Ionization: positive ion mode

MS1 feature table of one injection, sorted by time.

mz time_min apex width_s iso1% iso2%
609.238 0.14 2.1e4 25 - -
810.842 0.14 1.1e4 7 - -
405.210 0.14 8.5e3 66 - -
811.341 0.14 4.6e3 7 - -
609.208 0.17 2.2e3 17 - -
235.179 0.23 2.4e4 15 - -
1115.523 0.23 2.6e3 15 - -
267.951 0.27 1.6e4 8 - -
117.590 0.27 3.2e3 66 - -
834.890 0.27 1.6e3 15 - -
613.276 0.30 1.8e3 17 - -
608.783 0.33 1.3e3 15 - -
812.380 0.33 1.0e3 15 - -
377.041 0.36 7.8e3 51 - -
223.501 0.36 2.3e3 25 - -
819.917 0.36 2.2e3 7 - -
1233.551 0.39 2.6e3 27 - -
1114.521 0.39 2.0e3 30 - -
1119.657 0.39 1.5e3 15 - -
562.364 0.42 1.8e3 15 - -
235.178 0.49 2.4e4 10 - -
986.311 0.49 3.4e3 25 - -
834.392 0.49 2.7e3 13 - -
1127.693 0.49 2.5e3 51 - -
1280.561 0.49 2.3e3 38 - -
304.627 0.49 2.2e3 23 - -
609.352 0.49 1.5e3 21 - -
405.438 0.49 1.5e3 13 - -
550.828 0.52 3.9e3 10 - -
270.130 0.52 2.4e3 17 - -
811.845 0.52 1.7e3 25 - -
1140.575 0.52 1.3e3 15 - -
305.138 0.52 1.3e3 13 - -
821.892 0.55 2.8e3 15 - -
265.954 0.58 1.9e4 25 - -
312.998 0.58 9.2e3 13 - -
154.001 0.58 7.8e3 34 - -
155.000 0.58 3.3e3 15 - -
269.948 0.61 4.4e3 18 - -
235.186 0.61 2.8e3 21 - -
610.319 0.64 2.3e3 32 - -
203.089 0.64 1.5e3 19 - -
304.648 0.67 5.4e3 15 - -
405.460 0.67 5.1e3 77 - -
309.986 0.67 3.8e3 28 - -
311.005 0.67 2.8e3 16 - -
378.028 0.67 2.8e3 47 - -
829.390 0.67 2.1e3 15 - -
203.096 0.72 2.6e3 23 - -
236.184 0.74 2.4e4 15 - -
307.989 0.74 5.4e3 27 - -
609.228 0.74 4.9e3 17 - -
309.004 0.77 2.8e4 29 7 -
267.951 0.77 1.8e4 39 - -
312.998 0.77 9.4e3 16 - -
811.941 0.80 2.5e3 35 - -
305.148 0.80 1.4e3 18 - -
235.179 0.83 2.8e4 25 - -
235.176 0.83 1.7e4 28 - -
1080.219 0.83 4.0e3 23 - -
304.629 0.83 2.8e3 38 - -
609.324 0.86 2.2e3 37 - -
1103.639 0.86 2.2e3 30 - -
313.991 0.89 4.6e3 13 - -
1362.769 0.89 4.4e3 90 - -
378.042 0.89 3.8e3 10 - -
117.590 0.89 3.3e3 38 - -
1122.548 0.89 1.7e3 43 - -
1126.547 0.93 4.3e3 37 - -
405.455 0.93 2.5e3 38 - -
570.326 0.93 2.4e3 11 - -
818.871 0.93 2.2e3 51 - -
843.408 0.93 1.6e3 52 - -
376.033 0.96 6.3e3 44 - -
611.276 0.96 4.5e3 46 - -
562.362 0.96 2.0e3 28 - -
312.005 0.96 1.8e3 37 - -
821.363 0.96 1.7e3 22 - -
380.032 0.99 1.2e4 13 25 -
269.948 0.99 5.3e3 42 - -
309.986 0.99 3.7e3 15 - -
812.923 0.99 3.0e3 58 - -
984.313 0.99 2.4e3 11 - -
203.095 1.02 2.8e3 34 - -
1127.046 1.02 2.3e3 18 - -
1125.726 1.05 3.7e3 23 - -
1139.584 1.05 2.2e3 5 - -
235.183 1.08 1.8e4 8 - -
1123.718 1.08 1.7e4 92 - -
154.000 1.08 7.3e3 24 - -
307.989 1.08 6.3e3 19 - -
235.186 1.08 3.5e3 21 - -
1361.215 1.08 2.4e3 21 - -
810.476 1.08 2.1e3 32 - -
405.187 1.08 1.3e3 13 - -
1101.616 1.11 9.0e3 29 - -
812.421 1.11 7.9e3 36 - -
304.645 1.11 6.9e3 73 - -
818.370 1.11 3.9e3 19 - -
1279.555 1.11 3.6e3 33 - -
236.184 1.15 2.8e4 10 - -
1115.023 1.15 4.3e3 21 40 -
1218.521 1.15 4.0e3 23 - -
155.000 1.15 2.7e3 24 - -
265.954 1.18 2.0e4 36 - -
818.396 1.18 3.6e3 26 - -
1118.690 1.18 2.3e3 34 - -
609.341 1.18 1.6e3 13 - -
1114.487 1.18 1.4e3 23 96 -
267.951 1.21 2.1e4 39 - -
380.032 1.21 1.2e4 19 - -
154.998 1.21 3.2e3 73 - -
829.391 1.21 3.1e3 23 - -
311.005 1.21 2.5e3 28 - -
1139.572 1.21 1.8e3 13 - -
377.041 1.24 1.0e4 23 - -
810.340 1.24 9.4e3 74 - -
405.219 1.24 2.9e3 24 - -
611.300 1.24 2.3e3 9 - -
376.046 1.24 2.1e3 74 - -
1119.653 1.24 2.1e3 39 - -
311.001 1.26 2.9e4 15 - -
561.842 1.26 8.5e3 256 62 -
304.646 1.26 6.0e3 47 29 -
550.852 1.26 3.3e3 90 - -
117.590 1.26 2.9e3 51 - -
1124.801 1.26 2.5e3 36 - -
155.000 1.26 1.8e3 10 - -
611.310 1.26 1.7e3 24 - -
236.184 1.29 2.9e4 23 - -
235.178 1.29 2.7e4 39 - -
1080.220 1.29 3.4e3 7 90 -
1102.558 1.29 2.2e3 11 - -
308.977 1.32 2.6e3 50 - -
1218.473 1.32 2.6e3 23 - -
405.698 1.32 2.3e3 44 - -
308.009 1.37 2.5e3 13 - -
117.591 1.37 1.6e3 18 - -
610.274 1.43 1.1e4 21 - -
550.828 1.43 3.1e3 59 - -
821.391 1.48 3.2e3 49 84 -
265.954 1.51 1.9e4 21 - -
308.997 1.51 3.9e3 28 - -
608.266 1.51 3.8e3 34 - -
1337.879 1.51 3.8e3 73 - -
310.994 1.51 3.7e3 15 - -
1361.165 1.51 1.6e3 24 - -
1080.218 1.54 3.7e3 23 - -
1233.548 1.54 3.3e3 13 - -
304.629 1.54 2.8e3 73 - -
608.784 1.54 2.3e3 39 - -
1495.827 1.58 4.6e3 91 - -
154.000 1.58 3.5e3 33 - -
117.589 1.58 2.8e3 102 - -
203.089 1.58 1.9e3 21 - -
223.492 1.61 2.9e3 16 - -
265.954 1.64 1.3e4 9 - -
267.951 1.64 1.2e4 13 - -
1123.052 1.64 2.9e3 62 - -
1101.617 1.67 8.8e3 64 - -
310.994 1.67 3.5e3 15 - -
550.836 1.67 3.4e3 83 - -
1139.573 1.67 2.4e3 15 - -
821.866 1.67 2.1e3 28 - -
269.948 1.70 4.3e3 15 - -
265.949 1.70 2.6e3 26 - -
380.032 1.72 1.1e4 22 - -
312.998 1.72 7.2e3 8 - -
307.989 1.72 4.2e3 17 - -
829.390 1.72 3.5e3 15 - -
1103.617 1.72 2.0e3 46 - -
1125.761 1.75 2.1e3 83 - -
313.992 1.80 5.6e3 10 - -
611.277 1.80 4.8e3 12 - -
312.991 1.80 2.5e3 17 - -
611.300 1.86 2.6e3 33 - -
308.997 1.92 4.3e3 21 - -
821.390 1.92 4.0e3 25 - -
810.340 1.95 1.3e4 8 83 -
312.998 1.95 1.1e4 26 - -
405.209 1.95 8.2e3 8 - -
540.947 1.95 8.1e3 21 - -
304.646 1.95 7.2e3 15 - -
1102.637 1.95 5.9e3 56 - -
1123.535 1.95 5.9e3 11 - -
154.000 1.95 5.9e3 18 - -
405.460 1.95 5.8e3 11 - -
309.986 1.95 3.8e3 21 - -
811.457 1.95 3.7e3 36 - -
812.921 1.95 3.5e3 25 - -
1125.725 1.95 3.3e3 25 - -
305.142 1.95 3.2e3 119 - -
1217.605 1.95 3.0e3 36 - -
550.852 1.95 2.6e3 78 - -
405.218 1.95 2.2e3 44 - -
405.698 2.02 2.7e3 51 - -
1139.618 2.02 1.7e3 17 - -
117.590 2.11 3.1e3 19 - -
625.248 2.11 1.4e3 11 - -
267.951 2.14 2.0e4 10 - -
